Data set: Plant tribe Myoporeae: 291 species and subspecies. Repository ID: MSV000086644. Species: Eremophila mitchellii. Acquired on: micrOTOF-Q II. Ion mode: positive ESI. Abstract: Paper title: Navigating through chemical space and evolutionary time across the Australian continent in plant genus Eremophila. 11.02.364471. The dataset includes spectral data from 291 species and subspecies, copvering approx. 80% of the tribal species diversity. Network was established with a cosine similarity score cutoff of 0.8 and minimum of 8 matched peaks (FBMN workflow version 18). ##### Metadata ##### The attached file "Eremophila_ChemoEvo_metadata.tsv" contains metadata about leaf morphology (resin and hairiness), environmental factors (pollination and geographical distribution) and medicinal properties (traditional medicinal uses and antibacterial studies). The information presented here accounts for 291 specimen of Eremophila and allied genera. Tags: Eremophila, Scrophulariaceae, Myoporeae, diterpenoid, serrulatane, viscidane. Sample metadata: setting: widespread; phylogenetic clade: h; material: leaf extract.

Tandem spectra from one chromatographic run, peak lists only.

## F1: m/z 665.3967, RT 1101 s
Ion m/z	RelativeIntensity (%)
647.396	100
331.191	90
648.396	44
349.204	39
315.199	39
332.194	31
313.178	25
299.206	24
648.501	24
629.381	23
333.199	21
229.153	17
630.359	16
649.398	13
350.202	13
648.566	12
257.117	10
630.442	10
276.167	9
275.133	9
314.181	9
259.134	9
486.327	7
219.109	7
191.070	7
245.108	7
203.079	6
272.202	6
283.207	6
300.212	5
316.210	5
647.662	5

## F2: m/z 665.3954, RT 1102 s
Ion m/z	RelativeIntensity (%)
331.189	100
647.397	94
313.180	52
349.199	44
648.392	42
315.195	34
332.191	32
299.202	23
629.380	23
333.201	22
229.152	15
649.407	15
295.168	12
300.210	11
257.107	11
349.298	10
316.195	10
350.263	10
630.402	9
317.263	9
275.131	9
611.361	8
333.265	8
314.181	7
189.057	7
613.388	7
135.085	7
259.058	7
297.188	7
191.073	6
317.204	6
69.067	5
270.188	5
334.207	5
255.128	5
259.146	5

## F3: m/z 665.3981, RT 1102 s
Ion m/z	RelativeIntensity (%)
647.384	100
331.192	65
349.202	52
648.392	50
313.184	40
332.190	24
299.196	22
629.391	21
315.191	18
333.192	13
649.408	11
314.180	11
297.187	10
630.373	10
299.237	10
611.368	9
275.125	8
271.201	8
350.207	7
269.189	7
191.063	6
614.388	6
295.173	6
229.161	5
259.140	5
203.077	5
271.135	4
257.213	4
331.349	4
613.378	4
243.140	4
298.187	4
648.617	4

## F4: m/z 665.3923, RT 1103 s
Ion m/z	RelativeIntensity (%)
331.189	100
647.395	97
648.393	59
349.201	55
313.180	52
315.192	32
629.384	30
299.198	30
332.194	27
630.387	16
314.181	15
350.204	12
257.122	12
333.212	12
229.155	11
297.176	11
275.133	10
203.070	9
257.194	9
299.253	9
295.162	8
649.411	8
332.249	7
283.192	7
611.370	7
334.210	7
205.088	6
267.158	6
317.205	6
595.486	6
613.455	6
612.373	6
230.169	6
259.132	5
300.208	5
243.126	5

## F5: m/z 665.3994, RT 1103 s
Ion m/z	RelativeIntensity (%)
647.393	100
331.190	91
648.396	61
349.208	44
313.177	35
629.388	29
299.200	28
332.198	27
315.201	21
333.204	16
649.400	12
350.208	12
229.161	11
317.206	10
316.197	9
275.127	9
271.223	7
257.116	7
314.181	7
630.378	7
300.195	7
161.092	6
184.068	6
273.163	6
611.367	6
203.074	6
297.175	6
243.123	5
282.226	5
332.325	5
127.112	4
593.414	4
647.627	4

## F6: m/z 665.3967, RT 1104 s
Ion m/z	RelativeIntensity (%)
647.394	100
331.189	87
648.397	51
349.203	48
313.180	31
332.194	28
299.201	22
629.404	22
275.130	18
315.206	18
333.208	11
630.379	11
350.204	10
611.372	10
649.389	10
316.203	9
649.496	9
257.119	9
314.184	8
630.504	7
259.134	7
648.567	7
203.074	7
647.564	7
630.457	7
109.099	6
269.194	6
300.209	5
314.321	5
629.500	5
217.059	5
281.192	5
297.185	5
331.320	4
254.886	4
295.167	4

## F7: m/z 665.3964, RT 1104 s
Ion m/z	RelativeIntensity (%)
647.390	100
331.190	74
349.199	44
648.395	39
313.182	29
299.199	26
315.194	26
332.190	19
629.384	17
333.206	16
629.454	14
350.199	13
649.405	9
275.139	8
297.183	8
314.184	7
229.162	7
191.079	7
630.378	6
612.336	6
630.464	6
271.137	6
631.385	6
231.101	5
259.138	5
271.213	5
351.206	5
665.396	5
231.156	5
272.175	5
215.156	5
554.387	4
255.172	4
267.184	4
631.463	4
317.209	4

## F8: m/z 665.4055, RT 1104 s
Ion m/z	RelativeIntensity (%)
647.389	100
331.193	88
313.181	45
648.385	42
349.200	40
315.194	27
299.200	22
629.383	17
332.193	15
649.399	13
314.182	12
630.387	12
257.121	12
333.205	11
350.203	11
648.545	10
215.158	10
229.157	9
275.126	8
295.170	7
300.203	7
269.189	6
316.190	6
311.169	6
271.128	5
297.187	5
313.265	5
272.183	5
613.392	5
257.197	5
649.485	5
447.250	5
611.363	5
317.212	5
281.253	5
631.458	5

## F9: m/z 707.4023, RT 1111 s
Ion m/z	RelativeIntensity (%)
689.405	100
315.195	99
333.207	62
690.404	48
297.184	43
629.371	34
298.187	20
316.199	15
611.367	15
259.135	13
630.384	11
253.220	10
271.213	9
630.461	9
334.206	9
191.061	8
612.418	7
691.419	7
227.123	7
671.398	7
147.041	6
527.793	6
270.195	6
613.368	6
205.088	5
692.492	5
253.158	5
318.262	5
245.115	5
219.106	5

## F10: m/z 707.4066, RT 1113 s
Ion m/z	RelativeIntensity (%)
315.195	100
689.400	83
333.202	62
690.406	41
297.188	33
629.387	28
316.201	24
297.239	20
612.386	16
690.493	16
611.359	13
334.206	13
630.378	13
689.563	10
259.124	9
191.071	9
691.403	9
298.194	8
219.098	7
253.217	6
191.099	6
273.151	6
297.840	6
631.377	5
215.102	5
295.167	5
205.091	5
613.374	5
227.143	4
593.354	4
271.222	4
358.218	4

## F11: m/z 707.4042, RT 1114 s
Ion m/z	RelativeIntensity (%)
315.195	100
689.395	79
333.205	54
297.185	50
690.398	37
629.385	26
334.205	24
316.199	15
298.187	14
691.457	13
271.209	11
191.068	10
259.125	10
691.402	9
334.256	8
630.391	8
299.288	8
505.261	8
269.197	8
272.230	8
631.413	8
283.204	7
611.364	7
629.538	7
205.088	7
260.134	7
583.302	6
331.192	6
404.826	6
622.517	6
299.201	5
612.363	5
341.202	5

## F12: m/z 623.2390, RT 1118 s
Ion m/z	RelativeIntensity (%)
605.241	100
606.239	40
545.216	26
573.200	17
563.231	16
563.309	14
562.233	14
589.363	14
545.344	13
563.183	12
605.615	11

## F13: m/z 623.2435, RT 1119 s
Ion m/z	RelativeIntensity (%)
623.247	100
605.241	24
545.215	11
606.245	10
573.214	5
563.205	4
606.336	4
500.962	4

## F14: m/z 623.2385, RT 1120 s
Ion m/z	RelativeIntensity (%)
605.240	100
606.226	27
545.225	18
546.218	15
177.169	12
607.250	11
333.206	11
563.241	10
564.191	10
313.186	10

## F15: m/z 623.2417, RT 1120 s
Ion m/z	RelativeIntensity (%)
623.247	100
605.236	34
606.237	17
545.222	6
545.310	6
573.222	5

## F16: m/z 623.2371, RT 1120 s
Ion m/z	RelativeIntensity (%)
605.234	100
606.248	60
545.204	16
297.170	15
325.308	14
253.236	14
605.518	13
574.262	13
533.360	13

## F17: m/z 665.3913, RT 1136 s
Ion m/z	RelativeIntensity (%)
315.195	100
333.208	43
316.198	36
259.138	13
334.210	13
315.304	9
191.069	8
205.087	8
331.178	6
219.097	6
271.202	6
300.203	6
260.136	5
299.198	4
317.207	4
379.239	4

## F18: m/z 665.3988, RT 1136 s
Ion m/z	RelativeIntensity (%)
315.196	100
333.204	62
316.201	20
334.211	16
205.087	15
259.135	15
191.070	12
271.206	7
297.185	6
299.196	4
631.385	3
335.210	3

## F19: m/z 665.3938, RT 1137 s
Ion m/z	RelativeIntensity (%)
315.196	100
333.203	51
316.197	18
259.132	15
205.087	13
191.070	13
334.206	12
271.207	7
215.142	5
317.198	4
203.073	4
260.134	3

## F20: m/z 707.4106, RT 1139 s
Ion m/z	RelativeIntensity (%)
315.196	100
333.203	77
689.408	70
297.186	50
611.373	39
690.409	31
612.367	24
629.399	23
690.483	23
334.215	18
505.430	15
269.190	15
271.208	14
316.202	14
630.379	13
298.187	12
671.398	11
487.439	9
629.503	9
259.135	9
227.139	8
147.041	8
524.462	8
672.405	7
205.089	7
357.199	7
260.133	7
191.067	7
488.433	7
506.431	6
317.218	6
255.186	6
492.326	6
203.071	6
245.242	5
295.162	5

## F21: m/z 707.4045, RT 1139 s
Ion m/z	RelativeIntensity (%)
315.195	100
689.409	68
333.206	48
690.410	34
297.188	31
629.396	28
611.372	23
316.199	17
671.404	16
691.391	15
298.188	14
630.398	14
334.214	11
612.380	11
505.422	10
357.212	9
672.403	9
487.425	8
271.207	8
147.044	7
317.204	6
506.486	6
271.279	5
229.103	5
215.057	5
253.219	5
269.188	5
205.101	5
165.130	5
295.177	5
299.202	5
259.146	5
630.491	5
97.117	4
505.253	4
519.321	4

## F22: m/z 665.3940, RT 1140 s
Ion m/z	RelativeIntensity (%)
315.196	100
333.206	56
316.196	20
334.208	13
259.133	10
191.070	10
205.088	8
271.200	8
215.140	4
219.102	3
317.214	3

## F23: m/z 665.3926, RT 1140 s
Ion m/z	RelativeIntensity (%)
315.196	100
333.205	59
316.197	22
334.208	15
191.067	12
205.086	11
259.135	11
271.206	5
215.140	4
260.133	4
203.065	3
317.203	3

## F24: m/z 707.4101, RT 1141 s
Ion m/z	RelativeIntensity (%)
315.195	100
689.405	70
333.206	59
297.184	58
690.404	48
629.385	27
611.375	21
316.203	21
334.200	17
612.371	13
298.194	11
671.404	11
691.398	10
259.140	10
611.447	10
630.380	8
205.090	8
271.206	7
672.386	7
523.442	7
487.411	5
612.473	5
505.435	5
506.450	5
672.440	5
260.136	5
191.070	5
341.216	5
593.371	5
613.394	4
334.303	4
335.211	4
543.298	4
357.213	4
453.289	4
489.445	4

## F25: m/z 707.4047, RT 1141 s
Ion m/z	RelativeIntensity (%)
315.198	100
689.402	70
297.185	55
333.204	45
629.381	36
611.378	27
316.206	24
690.398	22
671.384	20
630.412	15
612.370	15
672.396	12
334.210	12
691.419	11
205.083	10
271.211	10
298.191	10
259.130	9
269.201	8
668.963	6
593.358	5
631.365	5
295.172	5
317.222	5
505.269	5
444.847	4
505.410	4
228.152	4
359.254	4
477.720	4
523.405	4

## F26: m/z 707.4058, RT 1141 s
Ion m/z	RelativeIntensity (%)
315.194	100
689.408	62
297.185	47
333.205	37
316.198	35
690.411	27
629.381	26
611.376	22
690.483	21
205.084	18
630.394	15
612.376	15
671.426	13
334.207	13
271.203	9
298.186	9
295.189	9
191.072	8
672.407	7
691.440	7
691.392	7
177.100	6
241.120	6
357.223	6
505.442	6
228.144	5
219.107	5
259.134	5
227.154	4
269.191	4
298.235	4
612.510	4
630.476	4
317.188	4
392.072	4
594.372	4

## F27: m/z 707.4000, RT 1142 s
Ion m/z	RelativeIntensity (%)
315.195	100
689.406	67
333.203	51
297.186	48
611.382	26
690.412	25
629.385	24
671.389	16
316.199	14
612.390	13
334.212	13
259.132	10
271.205	10
630.387	9
690.535	8
505.269	8
298.186	8
487.405	7
205.091	7
269.204	6
629.487	6
260.132	6
630.473	6
191.071	5
357.208	5
672.407	5
358.205	5
267.177	5
505.429	5
261.243	5
288.169	4
227.145	4
298.246	4
633.928	4
580.414	4
297.280	4

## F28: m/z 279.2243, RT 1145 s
Ion m/z	RelativeIntensity (%)
81.071	100
67.055	48
95.085	45
109.101	32
68.055	13
123.118	12
105.070	10
121.100	9
107.085	8
245.127	8
137.132	8
135.115	6
83.087	6
96.088	6
69.071	5
110.102	5

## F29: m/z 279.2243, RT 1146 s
Ion m/z	RelativeIntensity (%)
81.070	100
95.085	61
67.055	54
109.101	36
123.118	22
69.069	16
79.054	13
93.070	11
107.087	9
82.073	7
135.118	7
96.091	6
173.136	5
68.062	5
110.102	5
201.040	4

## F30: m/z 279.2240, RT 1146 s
Ion m/z	RelativeIntensity (%)
95.085	100
67.054	92
81.071	81
109.101	43
123.117	34
93.069	13
69.070	12
119.088	10
79.055	9
82.072	9
133.099	8
97.101	7
94.072	7
107.087	7
110.104	6
145.101	6
68.059	6
112.081	6
105.072	5
149.088	5
91.056	5

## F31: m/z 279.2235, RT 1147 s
Ion m/z	RelativeIntensity (%)
81.070	100
95.086	75
67.054	66
109.102	40
123.116	28
69.068	10
121.105	10
109.062	9
79.056	9
145.102	7
83.086	7
105.067	6
137.135	6
82.075	5
119.090	5
91.057	5
127.052	4
174.087	4
65.040	4
163.187	4
93.069	4
96.090	4
135.117	4

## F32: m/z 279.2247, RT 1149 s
Ion m/z	RelativeIntensity (%)
95.086	100
67.055	86
81.071	84
109.103	59
123.118	30
93.069	22
79.054	14
107.087	10
65.038	9
82.073	8
85.068	8
96.088	8
91.051	6
110.107	6
67.082	5
133.095	5
95.127	5
173.124	5

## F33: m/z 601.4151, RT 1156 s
Ion m/z	RelativeIntensity (%)
189.092	100
301.217	31
175.076	23
190.093	20
203.106	17
283.202	11
145.099	8
302.218	7
284.213	6
231.140	4
297.175	4
189.191	3
217.125	3
285.201	3
299.328	3
566.467	3

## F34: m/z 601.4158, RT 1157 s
Ion m/z	RelativeIntensity (%)
189.091	100
301.216	32
203.107	21
283.206	15
175.076	14
190.094	11
302.220	7
255.209	5
284.210	4
241.194	3

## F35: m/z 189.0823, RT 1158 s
Ion m/z	RelativeIntensity (%)
91.055	100
117.069	84
105.069	60
130.078	54
145.100	42
128.061	35
115.055	34
143.086	29
129.069	29
116.061	22
103.055	19
171.086	15
118.072	14
67.053	9
144.091	7
92.056	5
146.116	5
65.036	5
131.084	5
172.083	4
106.074	4
104.058	4
107.049	4
155.062	4
79.057	4

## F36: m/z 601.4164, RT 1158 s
Ion m/z	RelativeIntensity (%)
189.091	100
301.216	32
203.107	18
283.207	15
175.075	14
190.093	13
302.219	7
255.210	5
204.110	3
284.207	3

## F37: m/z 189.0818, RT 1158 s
Ion m/z	RelativeIntensity (%)
117.070	100
91.055	83
105.069	59
130.077	42
145.101	42
129.069	34
128.061	31
115.053	31
116.061	29
143.086	14
171.084	13
103.053	12
118.073	11
106.075	6
155.058	6
79.052	6
67.057	5
135.047	4
65.037	4
92.063	4
146.105	4
144.095	3

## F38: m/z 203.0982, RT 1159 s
Ion m/z	RelativeIntensity (%)
117.071	100
115.052	28
91.054	24
129.069	16
141.073	12
105.071	10
130.079	9
131.093	9
144.055	7
118.075	7
119.090	7
143.067	6
161.060	6
157.098	5

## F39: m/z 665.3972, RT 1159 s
Ion m/z	RelativeIntensity (%)
315.196	100
333.206	45
316.198	22
334.212	12
191.070	8
259.135	7
271.204	6
205.086	5
245.117	3
317.204	3

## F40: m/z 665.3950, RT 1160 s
Ion m/z	RelativeIntensity (%)
315.196	100
333.206	51
316.200	23
334.211	10
191.069	8
205.087	7
259.131	7
271.204	5
219.102	4
